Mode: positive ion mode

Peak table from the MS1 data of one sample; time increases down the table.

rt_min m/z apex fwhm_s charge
17.39 560.515 4.1e1 9 -
17.39 719.536 3.8e1 9 -
17.39 445.308 3.7e1 5 -
17.39 694.505 3.6e1 3 -
17.39 626.539 2.6e1 6 -
17.39 103.958 2.3e1 4 -
17.39 689.675 2.0e1 9 -
17.39 701.673 1.8e1 5 -
17.39 602.564 5.2e1 3 -
17.39 607.597 5.2e1 8 -
17.39 685.437 5.0e1 5 -
17.39 593.574 4.6e1 10 -
17.39 705.520 1.8e1 8 -
17.39 527.530 1.6e1 6 -
17.39 513.414 1.6e1 4 -
17.40 577.550 3.2e1 5 -
17.40 535.497 3.0e1 6 -
17.41 534.484 3.9e1 7 -
17.41 718.700 2.4e1 7 -
17.41 556.449 2.3e1 4 -
17.41 273.168 2.3e1 5 -
17.41 653.545 1.8e1 4 -
17.41 497.475 1.7e1 3 -
17.41 569.458 1.3e1 3 -
17.41 735.751 1.1e1 4 -
17.42 636.637 5.6e1 3 -
17.42 619.596 4.2e1 4 -
17.42 617.551 3.3e1 6 -
17.42 273.162 2.9e1 13 -
17.42 494.452 2.6e1 3 -
17.42 490.425 2.0e1 8 -
17.43 586.516 4.1e1 3 -
17.43 581.571 4.0e1 6 -
17.43 510.493 3.8e1 6 -
17.43 574.519 3.8e1 8 -
17.43 429.313 2.9e1 2 -
17.43 527.423 2.6e1 5 -
17.44 663.655 3.5e1 4 -
17.44 441.303 2.4e1 4 -
17.44 703.678 2.3e1 3 -
17.44 525.510 2.0e1 4 -
17.44 728.579 1.5e1 3 -
17.44 747.525 1.4e1 5 -
17.44 421.331 1.1e1 11 -
17.44 562.532 4.7e1 4 -
17.44 522.488 3.8e1 2 -
17.44 589.536 3.6e1 8 -
17.44 217.100 3.3e1 5 -
17.44 313.228 3.1e1 5 -
17.44 659.625 2.6e1 5 -
17.44 528.440 2.3e1 5 -
17.44 380.328 1.2e1 4 -
17.45 548.517 4.7e1 6 -
17.45 401.293 4.6e1 6 -
17.45 672.637 3.7e1 3 -
17.45 570.593 2.7e1 6 -
17.45 452.411 2.1e1 7 -
17.46 602.557 5.1e1 11 -
17.46 569.579 2.9e1 4 -
17.46 445.303 2.8e1 5 -
17.46 600.538 2.8e1 3 -
17.46 692.696 2.8e1 3 -
17.46 504.444 2.2e1 5 -
17.47 700.670 3.0e1 7 -
17.47 525.516 3.0e1 8 -
17.47 265.967 2.5e1 5 -
17.47 689.501 2.5e1 3 -
17.47 675.501 1.4e1 4 -
17.47 402.282 1.2e1 5 -
17.47 464.426 1.1e1 4 -
17.48 674.647 4.4e1 10 -
17.48 637.637 4.2e1 12 -
17.48 658.624 4.0e1 5 -
17.48 688.660 4.0e1 7 -
17.48 217.105 3.4e1 3 -
17.48 545.462 3.0e1 9 -
17.48 129.989 2.7e1 5 -
17.48 544.474 2.6e1 5 -
17.48 355.284 2.5e1 7 -
17.48 229.135 1.4e1 7 -
17.49 672.622 3.7e1 4 -
17.49 675.632 2.7e1 3 -
17.49 527.536 1.8e1 6 -
17.49 740.679 1.3e1 4 -
17.50 638.651 4.2e1 4 -
17.50 645.611 3.4e1 7 -
17.50 530.470 2.2e1 11 -
17.50 747.555 2.1e1 6 -
17.50 158.962 2.1e1 7 -
17.50 555.453 1.9e1 5 -
17.50 385.288 3.5e1 5 -
17.50 542.555 2.0e1 4 -
17.50 549.515 2.0e1 3 -
17.50 694.731 2.0e1 5 -
17.50 407.337 1.5e1 6 -
17.50 141.956 1.3e1 6 -
17.51 663.661 3.7e1 7 -
17.51 438.382 2.2e1 5 -
17.51 512.396 1.2e1 6 -
17.52 588.534 5.5e1 7 -
